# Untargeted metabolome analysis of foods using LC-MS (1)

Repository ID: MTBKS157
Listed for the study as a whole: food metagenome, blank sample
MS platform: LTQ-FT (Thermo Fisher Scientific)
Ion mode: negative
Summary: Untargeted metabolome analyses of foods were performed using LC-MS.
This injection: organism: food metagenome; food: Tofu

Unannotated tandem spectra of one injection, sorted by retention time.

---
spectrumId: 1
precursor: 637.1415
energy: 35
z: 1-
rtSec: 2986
peak_list:
  577.0485: 100
  438.9957: 61
  223.0272: 43
  412.9801: 42
  291.1319: 23
  431.1542: 18
  197.1111: 16
  265.1710: 16
  370.9897: 11
  308.9180: 10

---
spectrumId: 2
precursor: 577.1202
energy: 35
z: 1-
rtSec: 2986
peak_list:
  516.9869: 100
  408.9564: 67
  383.0420: 45
  271.1155: 36
  193.0595: 24
  261.0515: 12
  235.1259: 12
  433.1096: 10
  167.0728: 9
  323.0232: 8

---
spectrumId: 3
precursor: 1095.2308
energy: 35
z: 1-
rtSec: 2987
peak_list:
  1077.5295: 100
  1074.9821: 65
  427.1497: 61
  665.0700: 52
  1076.4601: 49
  463.2586: 46
  820.4254: 37
  648.5164: 31
  1062.6268: 26
  786.6114: 24

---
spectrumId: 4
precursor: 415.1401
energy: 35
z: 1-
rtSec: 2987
peak_list:
  295.1277: 100
  267.2275: 3

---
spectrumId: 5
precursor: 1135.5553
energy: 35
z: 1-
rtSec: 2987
peak_list:
  973.5427: 100
  1116.8210: 39
  1117.5605: 31
  691.6234: 26
  955.6053: 23
  1077.0747: 15
  539.7482: 15
  990.5997: 13
  612.6910: 9
  894.6642: 6

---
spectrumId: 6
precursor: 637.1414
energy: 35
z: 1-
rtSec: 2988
peak_list:
  577.1016: 100
  438.9824: 86
  413.0518: 55
  223.0761: 49
  291.0715: 36
  265.1022: 25
  197.1087: 18
  371.0618: 18
  431.1369: 15
  247.1057: 11

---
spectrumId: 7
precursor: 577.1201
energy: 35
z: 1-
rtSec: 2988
peak_list:
  516.9886: 100
  409.0012: 68
  382.9630: 49
  271.1113: 24
  193.1202: 24
  261.1807: 14
  235.0301: 12
  279.0613: 9
  323.0826: 9
  167.0474: 8

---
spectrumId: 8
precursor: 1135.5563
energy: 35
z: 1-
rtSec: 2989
peak_list:
  973.4679: 100
  911.7419: 37
  1116.6333: 36
  691.5924: 23
  1076.8467: 22
  1117.6537: 21
  1073.3411: 19
  495.7736: 18
  774.5325: 17
  1115.1007: 17

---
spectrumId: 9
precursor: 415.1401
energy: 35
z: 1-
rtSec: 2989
peak_list:
  295.1299: 100
  267.1477: 3

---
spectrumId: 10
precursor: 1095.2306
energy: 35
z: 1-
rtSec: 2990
peak_list:
  1062.9153: 100
  1042.1146: 44
  1076.4158: 37
  573.3215: 31
  861.2059: 29
  555.7717: 25
  1072.7507: 25
  358.3863: 23
  1018.4119: 21
  735.5737: 21

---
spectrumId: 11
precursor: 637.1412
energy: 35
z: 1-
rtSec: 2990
peak_list:
  576.8840: 100
  438.9691: 74
  413.0772: 42
  223.0411: 40
  265.0478: 25
  291.1015: 22
  431.0143: 16
  197.0425: 14
  247.0746: 11
  309.1036: 11

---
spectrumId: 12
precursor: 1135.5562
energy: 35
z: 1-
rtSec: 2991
peak_list:
  1117.3044: 100
  973.5972: 69
  1116.6233: 47
  512.9167: 42
  1115.3730: 29
  823.4570: 26
  1104.2673: 25
  927.7692: 17
  707.4158: 16
  1114.0024: 16

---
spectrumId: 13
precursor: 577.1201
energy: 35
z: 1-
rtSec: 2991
peak_list:
  516.9781: 100
  409.0591: 67
  383.0339: 52
  193.0606: 27
  271.1208: 15
  261.1613: 13
  235.1604: 11
  279.0987: 8
  364.9894: 7
  167.0185: 7

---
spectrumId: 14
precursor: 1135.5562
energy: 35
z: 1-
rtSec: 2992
peak_list:
  1092.5125: 100
  1118.7725: 100
  1106.7094: 96
  1118.1584: 93
  944.2949: 81
  955.5149: 62
  1120.4397: 51
  956.8849: 47
  974.5815: 42
  1078.6533: 41

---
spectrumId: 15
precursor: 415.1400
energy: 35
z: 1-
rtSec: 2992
peak_list:
  295.1528: 100

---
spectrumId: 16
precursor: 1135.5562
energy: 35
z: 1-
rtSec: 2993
peak_list:
  1117.5027: 100
  793.6340: 85
  974.2806: 84
  1073.7931: 49
  1076.1938: 47
  1016.8142: 38
  703.6119: 36
  973.4447: 34
  918.5863: 29
  1096.7090: 25

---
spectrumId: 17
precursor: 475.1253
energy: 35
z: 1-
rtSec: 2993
peak_list:
  271.1411: 100
  270.1503: 15
  269.0715: 12
  268.1042: 7
  295.1063: 4

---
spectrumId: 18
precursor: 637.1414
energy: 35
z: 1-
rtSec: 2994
peak_list:
  617.4501: 100
  608.4056: 61
  616.2269: 24
  578.1242: 21
  439.1020: 19
  577.3386: 19
  223.0832: 14
  265.1404: 11
  439.9698: 10
  414.0624: 10

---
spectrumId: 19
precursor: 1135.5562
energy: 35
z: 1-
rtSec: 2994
peak_list:
  635.1476: 100
  1119.4543: 58
  974.7180: 40
  674.4160: 36
  858.7821: 34
  597.5435: 29
  1106.6272: 29
  526.9996: 28
  679.0494: 27
  693.4056: 25

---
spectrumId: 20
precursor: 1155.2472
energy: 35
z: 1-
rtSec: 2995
peak_list:
  1091.5872: 100
  1137.9807: 13
  1089.5811: 13
  1136.9155: 9
  829.4972: 7
  375.6551: 6
  962.2527: 5
  932.3827: 5
  873.6045: 4
  785.2518: 4

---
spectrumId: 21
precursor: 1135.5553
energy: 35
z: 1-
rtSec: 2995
peak_list:
  1097.5681: 100
  1116.9398: 74
  984.6807: 64
  1070.7446: 27
  1118.7214: 25
  1015.3933: 19
  974.3955: 19
  972.4384: 16
  1087.7648: 16
  1111.0901: 14

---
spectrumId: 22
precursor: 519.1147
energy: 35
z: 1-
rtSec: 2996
peak_list:
  473.1960: 100
  475.3146: 17
  269.1669: 13
  271.0898: 7

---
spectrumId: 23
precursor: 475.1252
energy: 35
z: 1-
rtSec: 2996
peak_list:
  271.0882: 100
  269.1305: 9
  270.1151: 8
  268.0844: 5

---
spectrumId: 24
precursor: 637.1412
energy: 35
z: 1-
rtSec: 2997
peak_list:
  617.4655: 100
  578.0660: 53
  608.4870: 40
  616.8017: 39
  413.9716: 21
  439.9877: 16
  577.0995: 15
  292.0109: 12
  439.0397: 11
  309.0663: 9

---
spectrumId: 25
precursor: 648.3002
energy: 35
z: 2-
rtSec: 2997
peak_list:
  625.1818: 100
  615.3148: 5

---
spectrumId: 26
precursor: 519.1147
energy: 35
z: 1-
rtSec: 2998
peak_list:
  473.2478: 100
  475.2944: 18
  269.0747: 11
  271.1520: 7

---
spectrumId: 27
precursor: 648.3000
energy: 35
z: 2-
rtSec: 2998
peak_list:
  624.6855: 100
  625.4384: 62
  615.2567: 10
  626.5140: 7
  616.2709: 4

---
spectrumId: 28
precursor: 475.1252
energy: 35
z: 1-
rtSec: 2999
peak_list:
  271.0603: 100
  269.0995: 12
  270.2405: 10
  268.1552: 5

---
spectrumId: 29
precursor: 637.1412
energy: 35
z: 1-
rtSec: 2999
peak_list:
  617.4488: 100
  577.9617: 54
  608.5096: 33
  413.1836: 32
  577.1158: 30
  440.0250: 25
  620.1081: 20
  414.0853: 15
  265.2736: 15
  489.3527: 13

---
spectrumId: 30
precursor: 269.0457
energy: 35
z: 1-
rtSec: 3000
peak_list:
  225.1621: 100
  181.1156: 57
  201.0712: 55
  241.1317: 37
  197.0934: 34
  227.1662: 29
  213.1356: 23
  169.0746: 18
  199.0757: 17
  196.0349: 15

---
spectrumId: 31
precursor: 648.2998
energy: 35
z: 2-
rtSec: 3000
peak_list:
  624.6786: 100
  625.4059: 31
  615.3586: 5
  616.4382: 3

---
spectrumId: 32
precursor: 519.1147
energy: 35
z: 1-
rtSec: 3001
peak_list:
  473.1669: 100
  475.2524: 15
  269.0892: 12
  271.1838: 3

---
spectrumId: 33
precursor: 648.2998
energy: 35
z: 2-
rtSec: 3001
peak_list:
  625.3525: 100

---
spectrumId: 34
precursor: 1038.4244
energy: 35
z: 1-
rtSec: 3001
peak_list:
  949.5464: 100
  543.0004: 82
  491.5348: 64
  1020.5698: 41
  767.1422: 39
  772.9882: 36
  833.6876: 36
  513.1887: 34
  719.6508: 28
  489.0656: 14

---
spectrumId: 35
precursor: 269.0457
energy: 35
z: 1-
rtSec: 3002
peak_list:
  225.1144: 100
  181.0197: 84
  201.1108: 61
  241.1726: 55
  224.1502: 46
  197.0942: 45
  227.0663: 29
  196.1042: 26
  169.1232: 25
  180.0290: 17

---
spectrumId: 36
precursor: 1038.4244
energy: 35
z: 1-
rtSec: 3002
peak_list:
  1023.1964: 100
  994.3726: 59
  1019.3831: 27
  1020.3601: 25
  830.4490: 21
  1021.3611: 20

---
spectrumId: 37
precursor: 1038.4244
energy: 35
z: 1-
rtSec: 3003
peak_list:
  1021.2869: 100
  709.8162: 54
  495.0149: 46
  521.1926: 44
  419.2093: 30
  501.0541: 29
  493.3852: 22
  999.5682: 21
  895.4285: 18
  789.3015: 17

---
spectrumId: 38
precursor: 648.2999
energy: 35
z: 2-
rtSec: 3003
peak_list:
  625.2986: 100

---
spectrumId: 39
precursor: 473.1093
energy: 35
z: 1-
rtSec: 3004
peak_list:
  268.0580: 100
  269.0553: 47
  413.1780: 9
  323.1714: 4

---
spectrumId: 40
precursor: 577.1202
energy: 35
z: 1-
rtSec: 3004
peak_list:
  516.9599: 100
  408.9903: 59
  383.0120: 52
  193.0339: 33
  235.1478: 16
  261.0546: 14
  323.1084: 12
  278.9469: 11
  167.0521: 8
  341.0792: 8

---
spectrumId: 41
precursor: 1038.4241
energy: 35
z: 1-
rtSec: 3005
peak_list:
  893.4407: 100
  1021.7410: 82
  444.0747: 75
  778.2225: 71
  670.3434: 61
  894.3622: 50
  934.5061: 32
  1023.5736: 29
  994.5734: 26
  987.6655: 26

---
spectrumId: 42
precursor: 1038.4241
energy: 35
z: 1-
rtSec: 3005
peak_list:
  1021.5312: 100
  995.5419: 53
  958.7538: 51
  958.0697: 51
  419.2707: 42
  315.1482: 38
  1008.4640: 36
  949.2908: 30
  1017.9807: 28
  704.5773: 24

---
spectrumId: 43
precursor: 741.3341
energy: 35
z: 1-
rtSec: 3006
peak_list:
  517.2788: 100
  723.4201: 34
  241.1713: 15
  499.3019: 13
  385.1150: 6
  223.1621: 4

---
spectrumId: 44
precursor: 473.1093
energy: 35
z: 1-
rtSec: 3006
peak_list:
  268.0536: 100
  269.0497: 50
  413.1779: 11
  323.0674: 4

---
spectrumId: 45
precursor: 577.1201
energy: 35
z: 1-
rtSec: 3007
peak_list:
  516.9620: 100
  408.9645: 66
  383.0843: 58
  193.0143: 41
  235.1386: 15
  278.9540: 14
  261.0945: 13
  323.1332: 13
  167.0528: 8
  401.0824: 7

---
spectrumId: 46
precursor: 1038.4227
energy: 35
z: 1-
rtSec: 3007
peak_list:
  1021.4297: 100
  1024.7412: 86
  357.2588: 36
  712.9280: 31
  479.2079: 23
  477.3727: 22
  635.2626: 17
  815.3094: 17
  539.2366: 15
  494.4741: 11

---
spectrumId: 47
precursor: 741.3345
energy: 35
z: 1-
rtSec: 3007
peak_list:
  517.3011: 100
  723.3972: 35
  499.3239: 13
  241.0930: 8
  385.2520: 8

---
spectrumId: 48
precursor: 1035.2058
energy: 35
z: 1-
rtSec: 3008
peak_list:
  1016.7025: 100
  694.3044: 34
  949.2458: 31
  785.6091: 24
  578.7305: 22
  1004.8430: 19
  736.9289: 16
  855.3270: 14
  973.1277: 14
  667.4518: 12

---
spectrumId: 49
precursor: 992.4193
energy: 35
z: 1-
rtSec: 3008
peak_list:
  948.3944: 100
  740.4008: 17
  784.3542: 10
  577.3564: 4

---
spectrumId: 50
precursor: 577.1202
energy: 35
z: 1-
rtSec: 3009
peak_list:
  517.0532: 100
  408.9672: 72
  383.0042: 60
  193.0692: 38
  235.1308: 18
  261.1704: 12
  279.0499: 11
  323.0714: 10
  167.0645: 9
  365.0748: 8

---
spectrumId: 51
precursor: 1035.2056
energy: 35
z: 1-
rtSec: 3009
peak_list:
  696.9362: 100
  370.3004: 50
  873.3002: 48
  671.4760: 28
  1016.6185: 26
  471.2916: 22
  1011.7743: 20
  1017.5044: 18
  919.5051: 13
  891.7202: 13

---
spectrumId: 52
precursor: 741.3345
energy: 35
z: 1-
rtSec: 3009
peak_list:
  517.2383: 100
  723.3963: 34
  241.2087: 11
  499.3324: 10
  385.2161: 6

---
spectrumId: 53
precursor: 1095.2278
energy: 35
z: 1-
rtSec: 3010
peak_list:
  793.8772: 100
  849.8705: 85
  1050.7144: 83
  1061.4084: 77
  899.5305: 66
  458.0279: 60
  1051.4761: 60
  1015.5756: 47
  1073.1476: 46
  1076.2009: 44

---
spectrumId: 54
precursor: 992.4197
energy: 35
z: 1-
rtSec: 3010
peak_list:
  948.3781: 100
  740.4079: 16
  784.3732: 9
  577.3459: 4

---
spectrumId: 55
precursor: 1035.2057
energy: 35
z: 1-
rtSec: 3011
peak_list:
  981.6577: 100
  890.8007: 53
  703.4687: 48
  1015.0898: 48
  904.4844: 20
  916.3652: 19

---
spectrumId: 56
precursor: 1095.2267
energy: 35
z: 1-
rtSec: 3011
peak_list:
  997.3687: 100
  825.5673: 68
  1050.2599: 59
  1063.1584: 45
  855.4550: 43
  1042.9257: 36
  837.7749: 35
  337.3612: 34
  1031.8374: 33
  645.4792: 25

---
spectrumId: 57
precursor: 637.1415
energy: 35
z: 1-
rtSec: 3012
peak_list:
  576.9809: 100
  439.0400: 82
  223.1050: 48
  413.0641: 46
  291.0583: 36
  265.1188: 31
  196.9614: 19
  431.0438: 13
  308.9275: 13
  395.0618: 13

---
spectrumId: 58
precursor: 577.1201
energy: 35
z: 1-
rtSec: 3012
peak_list:
  517.0448: 100
  409.0616: 76
  383.1542: 52
  193.0663: 31
  261.1015: 12
  235.1430: 12
  279.0545: 11
  323.1357: 7
  167.0901: 7
  365.1358: 6

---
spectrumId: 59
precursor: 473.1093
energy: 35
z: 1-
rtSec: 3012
peak_list:
  268.0262: 100
  269.0806: 62
  413.2617: 11
  323.1476: 4

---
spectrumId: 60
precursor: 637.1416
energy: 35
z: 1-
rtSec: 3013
peak_list:
  577.1508: 100
  438.9494: 71
  413.0533: 50
  223.1185: 41
  265.1115: 30
  291.0913: 29
  197.1102: 19
  309.0941: 17
  431.0435: 14
  394.9903: 14
